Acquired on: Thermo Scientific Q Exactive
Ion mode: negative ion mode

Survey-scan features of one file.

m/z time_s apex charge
509.448 859 5.6e5 -
588.945 859 5.5e5 -
544.856 859 5.3e5 -
160.962 859 5.3e5 -
273.001 859 5.3e5 -
547.944 859 4.1e5 -
484.835 859 3.9e5 -
632.453 859 3.7e5 -
364.739 859 3.3e5 -
591.451 859 3.1e5 -
735.938 859 3.0e5 -
708.862 859 3.0e5 -
643.485 859 2.7e5 -
238.910 861 1.0e6 -
480.023 861 9.1e5 -
284.962 861 8.8e5 -
440.872 861 8.7e5 -
528.925 861 8.3e5 -
509.989 861 8.3e5 -
651.929 861 7.9e5 -
522.875 861 7.4e5 -
614.019 861 6.7e5 -
468.447 861 6.7e5 -
302.902 861 6.3e5 -
633.954 861 5.3e5 -
640.939 861 5.3e5 -
540.458 861 5.0e5 -
282.807 861 4.5e5 -
259.022 861 4.5e5 -
376.986 861 4.2e5 -
923.097 861 4.0e5 -
744.923 861 3.6e5 -
643.988 861 3.6e5 -
438.477 861 3.4e5 -
314.905 861 3.1e5 -
621.919 861 3.0e5 -
629.906 861 2.7e5 -
841.095 862 8.8e5 1
521.024 862 8.3e5 -
573.016 862 7.6e5 2
562.026 862 7.1e5 -
532.015 862 6.5e5 -
98.974 862 6.5e5 -
457.999 862 6.2e5 -
462.854 862 5.9e5 -
280.921 862 5.2e5 -
566.838 862 4.2e5 -
176.935 862 3.8e5 -
521.969 862 3.8e5 -
592.451 862 3.6e5 -
155.032 862 3.1e5 -
97.000 863 1.0e6 -
558.935 863 9.8e5 -
509.947 863 7.3e5 -
424.982 863 7.3e5 -
262.980 863 7.1e5 -
599.936 863 6.9e5 -
648.842 863 6.5e5 -
581.460 863 6.4e5 -
476.932 863 5.4e5 -
819.029 863 5.4e5 -
622.462 863 5.3e5 -
812.847 863 5.1e5 -
179.049 863 5.0e5 -
756.457 863 4.7e5 -
258.913 863 4.0e5 -
722.899 863 3.8e5 -
141.048 863 3.8e5 -
790.948 863 3.6e5 -
640.895 863 3.6e5 -
737.023 863 3.4e5 -
681.898 863 3.3e5 -
403.919 863 3.2e5 -
599.895 863 3.2e5 -
261.111 863 2.8e5 -
693.431 863 1.6e5 -
618.914 863 1.5e5 -
545.944 863 1.3e5 -
774.893 865 9.4e5 -
457.954 865 8.6e5 -
708.946 865 7.7e5 -
570.986 865 6.3e5 -
134.047 865 6.2e5 -
179.050 865 5.2e5 -
633.453 865 5.1e5 -
652.960 865 5.0e5 -
812.931 865 4.6e5 -
722.941 865 4.1e5 -
544.038 865 3.8e5 -
488.983 865 3.4e5 -
365.185 865 3.2e5 -
734.953 865 3.2e5 -
838.459 865 3.0e5 2
976.934 865 2.9e5 -
305.857 865 1.7e5 -
480.967 865 1.6e5 -
563.472 865 1.6e5 -
697.955 865 1.6e5 -
674.496 866 8.5e5 -
837.958 866 7.2e5 1
856.977 866 7.0e5 -
715.498 866 6.1e5 -
517.933 866 6.1e5 -
604.473 866 5.7e5 -
879.962 866 5.5e5 -
733.932 866 5.2e5 -
715.456 866 5.2e5 -
744.964 866 4.8e5 -
602.484 866 4.7e5 -
938.896 866 4.5e5 -
705.971 866 4.1e5 -
663.464 866 3.9e5 -
754.945 866 3.7e5 -
78.981 866 3.3e5 -
774.937 866 2.4e5 -
755.957 867 9.7e5 -
82.003 867 7.5e5 -
142.074 867 6.8e5 -
703.963 867 5.8e5 -
674.454 867 5.5e5 -
961.963 867 4.6e5 -
670.949 867 3.8e5 -
499.457 867 3.6e5 -
696.989 867 3.4e5 -
902.960 867 3.4e5 -
78.937 867 1.8e5 -
268.942 867 1.7e5 -
764.487 867 1.5e5 -
820.961 869 4.0e5 -
201.020 869 4.0e5 -
797.459 870 3.9e5 -
857.968 870 3.7e5 -
804.945 870 3.4e5 -
227.086 870 3.4e5 -
305.187 871 1.0e6 -
849.981 871 8.7e5 2
387.260 871 7.2e5 -
768.480 871 5.4e5 -
732.015 871 4.8e5 -
919.960 871 4.8e5 -
804.985 871 4.8e5 -
779.959 871 4.2e5 -
836.946 871 3.4e5 -
808.941 871 2.1e5 -
255.233 871 1.7e5 -
209.004 873 7.6e5 -
444.984 873 7.0e5 -
686.477 873 6.7e5 -
727.478 873 6.1e5 -
645.475 873 5.8e5 -
931.982 873 5.7e5 -
722.983 873 4.5e5 -
739.501 873 4.4e5 -
632.531 873 4.3e5 -
623.969 873 4.2e5 -
763.984 873 4.1e5 -
861.961 873 3.8e5 -
532.982 873 3.3e5 -
529.986 873 2.9e5 -
292.003 873 1.8e5 -
756.499 874 9.3e5 -
797.961 874 8.0e5 1
890.982 874 7.1e5 -
895.017 874 6.3e5 -
879.502 874 5.5e5 -
633.494 874 4.4e5 -
887.029 874 4.1e5 -
735.006 874 3.1e5 -
690.993 874 1.9e5 -
185.076 874 1.5e5 -
526.987 875 4.7e5 -
630.029 875 2.9e5 -
570.007 875 2.9e5 -
226.027 875 1.7e5 -
838.083 877 9.9e5 -
122.985 877 7.4e5 -
570.092 877 5.6e5 -
444.041 877 5.0e5 -
616.495 877 4.9e5 -
286.991 877 3.6e5 -
548.026 877 3.4e5 -
879.001 878 8.6e5 1
920.085 878 7.7e5 1
533.991 878 4.3e5 -
563.012 878 4.2e5 -
972.982 878 3.9e5 -
977.018 878 3.8e5 -
961.005 878 3.3e5 -
764.026 878 3.2e5 -
734.013 878 3.1e5 -
694.004 878 3.1e5 -
899.010 878 2.9e5 -
429.023 878 1.8e5 -
318.068 878 1.5e5 -
550.622 879 5.7e5 -
932.483 879 3.1e5 -
733.013 879 2.8e5 -
905.009 879 1.3e5 -
521.969 882 4.6e5 -
891.483 882 4.4e5 -
